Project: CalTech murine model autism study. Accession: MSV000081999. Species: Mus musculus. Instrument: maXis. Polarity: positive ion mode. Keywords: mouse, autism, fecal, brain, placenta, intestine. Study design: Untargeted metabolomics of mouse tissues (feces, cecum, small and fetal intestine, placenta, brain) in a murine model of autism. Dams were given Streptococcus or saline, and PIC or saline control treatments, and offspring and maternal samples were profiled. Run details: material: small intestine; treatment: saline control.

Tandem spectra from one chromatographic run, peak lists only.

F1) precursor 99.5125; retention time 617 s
dominant [30-100%]:
88.0025 88.0210 97.0080 98.0061

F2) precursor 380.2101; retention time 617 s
dominant [30-100%]:
185.0132 189.0060 203.0215 357.1934 358.1989
intermediate [5-30%]:
140.9843 142.9992 153.0226 169.0201 169.0542 171.0344 174.9927 187.0049 191.0031 195.0361 199.0252 213.0414 217.0342 253.0793 339.1843 355.1898 359.1915

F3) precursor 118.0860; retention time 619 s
dominant [30-100%]:
118.0854
intermediate [5-30%]:
116.9726 117.9603
minor [0-5%]:
117.0691 118.1233

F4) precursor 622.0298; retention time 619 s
dominant [30-100%]:
622.0283
intermediate [5-30%]:
185.9480 381.2992 619.3615
minor [0-5%]:
135.1020 168.9989 182.9675 202.0759 212.9213 219.0262 245.9331 250.9150 255.1533 262.2589 306.9449 349.2513 351.9803 475.9995 540.0098 602.0455 620.3620 620.4167

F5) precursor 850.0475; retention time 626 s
dominant [30-100%]:
808.0016 850.0491
intermediate [5-30%]:
184.0736 216.9511 319.9315 385.2621 563.9634 675.9807 809.0051
minor [0-5%]:
256.9581 329.2993 451.9524 543.5005 596.5914 605.5763 653.9886 674.1430 693.9908 695.4091 725.1431 832.5415 846.6339

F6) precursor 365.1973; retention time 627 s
dominant [30-100%]:
189.0067 365.1979
intermediate [5-30%]:
97.1001 130.9979 132.9856 142.9969 144.9954 145.0486 157.0246 166.9756 168.0507 173.9928 187.0160 191.0058 204.0846 213.0434 225.0439 228.9614 239.0518 251.1300 267.0780 363.2072

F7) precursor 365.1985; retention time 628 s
dominant [30-100%]:
365.2000
intermediate [5-30%]:
83.0863 142.9654 163.9063 169.0150 170.9982 171.0271 174.9887 183.0332 184.0775 189.0074 195.0655 199.1482 203.0157 211.0254 223.0245 253.0728 264.2691 295.8805 357.3059 358.7952 363.2850

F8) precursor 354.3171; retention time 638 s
dominant [30-100%]:
184.0721 264.2732
intermediate [5-30%]:
77.0040 95.0167 113.1284 125.0911 135.0853 174.9864 185.0773 186.0744 234.1840 239.2374 245.0437 249.1415 265.2722 308.8995 313.2897 331.3015 332.3063 343.2851 343.7874 354.3207

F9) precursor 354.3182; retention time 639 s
dominant [30-100%]:
184.0727 264.2730 331.3017 354.3184
intermediate [5-30%]:
77.0049 80.9571 85.1034 86.0977 95.0871 109.1030 117.0718 125.0011 147.0791 185.0849 225.1777 233.1570 234.1853 297.9050 313.2967 343.2910 343.7909 349.2829

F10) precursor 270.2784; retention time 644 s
dominant [30-100%]:
128.0673 196.9718 199.1487 214.8701 229.2217 242.9355 252.9037 254.2439

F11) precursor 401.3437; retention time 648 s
dominant [30-100%]:
390.2600 401.3414
intermediate [5-30%]:
95.0845 117.9577 149.1006 163.1413 173.9213 184.0723 202.0355 226.0508 298.8027 303.1564 316.2929 321.8374 339.0124 354.6949 372.2798 379.7599 379.9357 383.3256 390.1852 391.2775

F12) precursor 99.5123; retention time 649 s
dominant [30-100%]:
96.0111 97.0090
intermediate [5-30%]:
88.0218 92.9496

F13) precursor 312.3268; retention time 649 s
dominant [30-100%]:
312.3310
intermediate [5-30%]:
88.0777 111.1145 143.9560 200.9245 256.2645 270.2827 279.1610 310.3142 310.7912
minor [0-5%]:
269.2945

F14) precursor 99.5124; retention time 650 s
dominant [30-100%]:
88.0046 92.9516 97.0092 97.1263
intermediate [5-30%]:
97.0284

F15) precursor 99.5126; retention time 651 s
dominant [30-100%]:
97.0104
intermediate [5-30%]:
89.0028 89.1056 96.0023

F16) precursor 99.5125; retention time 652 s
dominant [30-100%]:
89.0046 97.0112 99.5121
intermediate [5-30%]:
88.0029 88.5033 90.5073

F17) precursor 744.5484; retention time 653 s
dominant [30-100%]:
184.0730 744.5582
intermediate [5-30%]:
185.0770 601.5218 602.5244 742.5413
minor [0-5%]:
359.2675

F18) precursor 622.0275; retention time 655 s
dominant [30-100%]:
622.0287
intermediate [5-30%]:
333.9518 540.0109 619.3638
minor [0-5%]:
81.0361 210.9187 247.9335 248.9210 249.9034 265.1611 269.9404 329.3917 331.9626 347.9859 393.9695 413.9666 558.0129 599.4838 618.9476 619.4297 620.3712 620.4138

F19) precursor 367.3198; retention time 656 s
dominant [30-100%]:
367.3173
intermediate [5-30%]:
184.0751 230.9655 322.2807 365.1382 365.3007
minor [0-5%]:
86.1033 87.0451 124.9943 128.1019 151.0912 156.9633 197.1108 219.2155 221.1147 264.2633 267.2704 308.1119 331.7716 343.6980 357.8057 359.2235

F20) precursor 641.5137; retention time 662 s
dominant [30-100%]:
641.5115
intermediate [5-30%]:
173.0025 591.6804 611.3881 637.9396
minor [0-5%]:
87.0416 137.0082 171.0141 184.8790 247.0186 252.2699 354.3026 355.2807 399.2549 460.1543 462.0820 581.2904 603.3531 620.1542 638.3749 638.4372 639.8342

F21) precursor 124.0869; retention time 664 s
dominant [30-100%]:
124.0872
minor [0-5%]:
115.9632

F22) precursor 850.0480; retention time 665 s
dominant [30-100%]:
807.9999
intermediate [5-30%]:
185.0767 319.9388 635.9639 808.9974 847.6025 850.0444
minor [0-5%]:
184.0715 221.0640 246.9539 248.9204 272.1508 453.9279 456.9554 543.9582 563.9589 583.9796 675.9713 694.9924 807.8979 847.5176 848.4882

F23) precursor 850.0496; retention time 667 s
dominant [30-100%]:
808.0024 850.0485
intermediate [5-30%]:
184.0742 471.9639 543.9542 675.9768 694.0042 807.9337 809.0009
minor [0-5%]:
117.9607 131.0877 221.0723 245.9415 297.9342 324.9333 349.1527 428.9549 523.9634 563.9731 574.2078 674.5275 808.9207

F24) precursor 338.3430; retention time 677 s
dominant [30-100%]:
338.3416
intermediate [5-30%]:
83.0839 97.1022 100.0775 114.0886 127.1470 184.0716 207.2047 321.3196
minor [0-5%]:
81.0674 99.1211 111.1144 128.1084 132.9998 139.1106 141.1295 170.1523 177.1637 198.1874 210.1961 224.0986 264.2752

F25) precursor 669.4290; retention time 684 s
dominant [30-100%]:
669.4313
intermediate [5-30%]:
87.0434 666.9533 667.4648
minor [0-5%]:
101.0925 143.0000 200.9753 203.1285 229.1520 258.1693 269.1042 287.1848 308.8242 550.7034 560.3262 573.3742 590.3777 643.5925 646.4289 647.4293 649.4368 666.4163

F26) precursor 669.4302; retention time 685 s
dominant [30-100%]:
669.4271
intermediate [5-30%]:
87.0456 203.1226 666.9548 667.4498
minor [0-5%]:
99.0805 147.0837 198.1263 202.2143 204.1457 225.8454 287.1896 301.2982 352.2891 386.7546 475.3089 576.0668 617.9021 618.4124 643.4287 646.4506 666.9050

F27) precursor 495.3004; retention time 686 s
dominant [30-100%]:
495.2994
intermediate [5-30%]:
115.9621 125.0405 168.9951 184.0740 223.0296 241.0721 241.1818 242.2796 265.1941 268.2723 268.8194 269.2841 397.0960 475.7171 492.9434 493.2594 493.5401
minor [0-5%]:
200.1032 203.1320 284.0050 352.2263

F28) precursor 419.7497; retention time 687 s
dominant [30-100%]:
140.9869 157.0158 181.0175 184.0749 188.9964 191.0030 193.0154 211.0255 267.0740 361.1595 362.1600 399.3804 419.7465
intermediate [5-30%]:
109.0985 124.9988 165.9910 185.0763 205.0156 229.0416 263.0519 266.0548 359.7119

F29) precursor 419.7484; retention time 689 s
dominant [30-100%]:
86.0965 184.0737 361.1659
intermediate [5-30%]:
137.1352 157.0151 163.0128 169.0181 181.0250 185.0113 189.0033 205.0548 211.0384 225.0309 236.9615 237.0266 241.0407 265.0587 345.6784 358.1511 359.1744 371.2096 389.2507

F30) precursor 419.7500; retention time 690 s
dominant [30-100%]:
86.0957 157.0158 163.0105 184.0696 358.1709 361.1684
intermediate [5-30%]:
124.9988 154.9994 157.9975 166.9977 181.0132 184.9889 185.0121 190.9460 203.0186 213.0018 223.0338 229.0407 266.9360 292.1330 359.1973 362.1681

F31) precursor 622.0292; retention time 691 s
dominant [30-100%]:
622.0297
intermediate [5-30%]:
117.0883 168.0079 226.9885 245.9373 287.9527 311.9533 362.2323 475.9927 477.9989 540.0047 573.3503 619.3599 619.7916
minor [0-5%]:
97.1030 104.1247 247.9106 250.9425 254.9166 270.9771 349.9294 535.2521

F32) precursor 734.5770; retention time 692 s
dominant [30-100%]:
184.0739 572.5250 573.5284
intermediate [5-30%]:
264.2708 282.2801 300.2909 536.5071 554.5162 555.5187 574.5293 732.5563 734.5721
minor [0-5%]:
265.2540 270.2801 283.2831

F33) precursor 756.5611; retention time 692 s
dominant [30-100%]:
184.0743 756.5603
minor [0-5%]:
124.9986 129.0580 133.1085 146.9826 185.0785 264.2632 447.3983 502.3359 573.4817 576.5025 612.5491 615.5630 697.4860 752.5804 753.5604 754.5550

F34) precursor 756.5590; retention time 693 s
dominant [30-100%]:
756.5600
intermediate [5-30%]:
184.0736
minor [0-5%]:
117.0680 146.9827 185.0766 203.0526 233.1836 388.9370 502.3358 512.3163 549.4962 572.4802 573.4691 576.5008 594.4979 612.5430 614.5615 615.5781 751.6134 753.5547 754.0520 754.5403

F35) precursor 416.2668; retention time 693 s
dominant [30-100%]:
395.7553 396.2570 404.7592 405.2586 405.7579 406.2601
intermediate [5-30%]:
81.0375 127.0347 143.1226 167.0090 185.9203 238.9871 245.1026 262.0569 359.1624 394.2574 394.7516 396.6786 396.7516 397.2472 398.2558 406.7609

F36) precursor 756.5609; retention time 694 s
dominant [30-100%]:
756.5610
intermediate [5-30%]:
184.0734
minor [0-5%]:
86.0952 146.9806 186.0729 282.2762 502.3416 503.3526 549.4893 573.4851 576.4921 594.5053 611.5451 613.5612 614.5563 695.4671 697.4664 698.4901 711.9557 753.5474 754.5494

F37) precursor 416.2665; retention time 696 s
dominant [30-100%]:
395.7577 404.7620 405.2538 406.2641
intermediate [5-30%]:
145.0492 154.9977 163.0199 174.9895 184.0719 187.0287 198.9948 204.0170 278.0762 358.1752 367.1958 372.2064 394.2577 396.2560 396.6964 396.7485 405.7574 406.7581

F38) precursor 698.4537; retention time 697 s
dominant [30-100%]:
184.0740 698.4532
intermediate [5-30%]:
87.0445 695.9755 696.4745
minor [0-5%]:
86.0956 124.9999 184.0428 200.1166 203.0264 226.1145 227.1247 316.7162 415.2344 449.2292 570.2737 594.5696 675.4520 675.9234 675.9657 694.8850 695.8256

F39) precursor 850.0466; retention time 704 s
dominant [30-100%]:
807.9988 850.0502
intermediate [5-30%]:
184.0735 236.9621 262.9651 305.9791 543.9683 551.4855 584.9738 675.9830 809.0027 847.6015
minor [0-5%]:
175.0130 192.0072 224.9258 348.9736 367.9324 411.8903 461.9222 479.3461 563.9658 756.5550

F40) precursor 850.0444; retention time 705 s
dominant [30-100%]:
807.9973 809.0009
intermediate [5-30%]:
184.0375 184.0754 232.9185 245.9375 283.9993 293.9794 305.9801 307.9666 337.1660 340.0122 452.9594 540.2080 563.9678 655.5493 656.9891 675.9863 695.9959 723.5016 807.8452 846.5902

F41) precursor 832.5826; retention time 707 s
dominant [30-100%]:
184.0742 830.5655 832.5787
intermediate [5-30%]:
86.0949 146.9810 341.2976 627.5298 647.4969 648.5087 649.5137 650.5161 651.5364 771.4975 773.5102 774.5208
minor [0-5%]:
164.9922 185.0775 478.3317 489.2433 625.5232 626.5059 772.4899

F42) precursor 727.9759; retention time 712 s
dominant [30-100%]:
184.0734
intermediate [5-30%]:
724.9911 725.4977 727.9750
minor [0-5%]:
87.0440 124.9983 185.0762 725.9957

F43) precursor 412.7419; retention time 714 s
dominant [30-100%]:
410.4708
intermediate [5-30%]:
81.0699 92.0475 95.0837 109.0971 143.0008 167.0389 167.9974 182.9365 184.0889 202.0244 215.9638 225.9984 233.9689 259.0635 269.9590 328.1841 362.1679 367.6918 373.7067 390.2767 410.7844

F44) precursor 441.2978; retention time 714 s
dominant [30-100%]:
441.3032
intermediate [5-30%]:
93.0731 144.9754 157.0146 198.0705 199.9296 217.1238 221.1108 223.8878 237.1453 243.1791 283.2679 292.3080 301.2298 307.3054 317.1270 335.1609 357.2349 396.2789 400.7728 439.2715 439.3714

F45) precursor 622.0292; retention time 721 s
dominant [30-100%]:
622.0302
intermediate [5-30%]:
204.9706 265.9415 311.9464 339.2984 476.0195 540.0039 601.5206 619.3547 619.3936 619.5397 620.3678
minor [0-5%]:
157.1207 264.9337 289.9470 312.9415 351.9637 393.9810 413.9622 434.9669 494.0179 541.7216

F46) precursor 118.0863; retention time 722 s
dominant [30-100%]:
118.0860
minor [0-5%]:
94.9443

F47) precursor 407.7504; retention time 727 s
dominant [30-100%]:
85.0280 184.0753 195.0689 257.0715 337.1667 339.1703 341.1709 396.2575
intermediate [5-30%]:
142.9873 145.0166 169.0270 174.9910 189.0068 242.0726 331.1424 335.1558 352.6809 393.2002 395.7589 403.8073 405.1710 407.7505

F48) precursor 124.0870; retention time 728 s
dominant [30-100%]:
124.0867
minor [0-5%]:
115.9643

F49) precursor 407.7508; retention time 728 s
dominant [30-100%]:
86.0980 184.0730 191.0027 337.1600 339.1643 407.7476
intermediate [5-30%]:
95.0900 163.0164 171.0302 176.9832 181.0278 201.1379 213.0821 239.0543 240.1088 299.1082 334.1667 338.1742 354.2169 377.2671 389.7611 405.3422

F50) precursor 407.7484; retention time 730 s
dominant [30-100%]:
86.0969 130.9941 140.9823 144.9949 163.0181 165.0013 174.9886 184.0764 189.0074 197.0054 199.0236 209.0871 239.0558 337.1600 337.1874 338.1270 339.1512 339.1827 358.2086 395.7617 398.2621 407.7470

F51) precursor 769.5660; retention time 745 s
dominant [30-100%]:
184.0738 627.5337 766.5440
intermediate [5-30%]:
95.0840 120.9681 164.0071 186.0837 341.3046 385.2780 388.2569 604.5698 624.5126 625.5151 628.5315 629.5390 631.5012 758.5722 767.5391 767.5823 769.5590
minor [0-5%]:
125.0024 185.0738

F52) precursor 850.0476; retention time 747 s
dominant [30-100%]:
184.0746 808.0042
intermediate [5-30%]:
146.9831 163.0211 221.2280 291.2181 293.9803 502.3348 539.2034 597.4820 675.9729 721.4859 780.5622 781.5577 782.5675 784.5838 807.8702 809.0002 846.1028 846.5819 848.5329 850.0410

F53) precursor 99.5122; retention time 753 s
dominant [30-100%]:
96.9917 97.0095

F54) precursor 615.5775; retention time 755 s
dominant [30-100%]:
615.5790
intermediate [5-30%]:
611.8926
minor [0-5%]:
81.0775 117.0884 175.9947 222.0701 226.1861 235.0420 254.2495 325.0454 329.1247 338.2206 378.0916 478.3473 487.2921 512.9582 515.2925 533.3606 611.8514 612.3924 612.5782 613.7386

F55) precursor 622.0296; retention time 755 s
dominant [30-100%]:
622.0316
intermediate [5-30%]:
393.9733 619.3661 620.3624
minor [0-5%]:
185.9575 228.9133 243.9376 248.9264 269.9671 271.2784 285.9537 287.9417 290.9233 331.9567 351.9533 409.2738 413.2760 540.0027 558.0208 573.3302 582.3942 619.2602

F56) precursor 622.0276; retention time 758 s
dominant [30-100%]:
622.0303
intermediate [5-30%]:
287.9476 289.9420 539.9227 555.9678 573.3553 619.3717 620.3672
minor [0-5%]:
190.9856 242.8536 244.1432 245.9424 248.9853 268.9124 269.9964 272.9352 331.9497 341.2171 391.9749 496.0020 557.0490 618.5590

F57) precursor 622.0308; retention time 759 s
dominant [30-100%]:
622.0272
intermediate [5-30%]:
198.0854 245.9364 289.9424 293.1472 393.9755 413.9811 539.9999 573.3605 619.3672 619.4352 619.4960 620.3666
minor [0-5%]:
194.9737 195.0651 248.9165 351.9485 351.9764 477.9927 533.0236 538.0917 619.9065

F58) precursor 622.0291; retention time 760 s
dominant [30-100%]:
622.0251
intermediate [5-30%]:
245.9343 289.9435 329.9568 331.9583 393.9434 477.9931 478.3277 618.5823 619.3610 620.3694
minor [0-5%]:
123.9922 170.9741 243.9391 345.9991 351.9631 415.9741 417.3365 455.9857 539.9952 618.4114 620.3109

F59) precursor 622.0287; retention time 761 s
dominant [30-100%]:
619.3690 622.0279
intermediate [5-30%]:
413.9857 618.5826 620.3618
minor [0-5%]:
108.0900 140.0829 158.9776 175.1300 246.9878 249.9317 268.9876 274.9301 310.3249 415.4385 415.9686 475.9882 477.9725 558.0277 573.3625 602.1240 617.4811

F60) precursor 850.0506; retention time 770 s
dominant [30-100%]:
282.2813 684.6508 807.9987 850.0407
intermediate [5-30%]:
87.0428 146.9777 184.0719 264.2681 283.2796 300.2899 502.3166 648.6252 666.6389 667.6486 669.4908 675.9808 685.6466 686.6529 693.9943 762.5134 782.5594 809.0081

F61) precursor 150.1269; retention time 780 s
dominant [30-100%]:
150.1279
intermediate [5-30%]:
80.9464 123.0554 133.9293

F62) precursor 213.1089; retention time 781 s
dominant [30-100%]:
130.0873 213.1075
intermediate [5-30%]:
141.9912 170.1907

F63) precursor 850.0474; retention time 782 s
dominant [30-100%]:
808.0034 850.0554
intermediate [5-30%]:
87.0432 117.0528 146.9831 184.0763 305.9778 359.9426 431.9409 563.9640 635.9805 655.9805 675.9753 684.6635 721.4700 781.5527 782.5918 809.0005 846.0568 846.4941 847.5985 848.5292
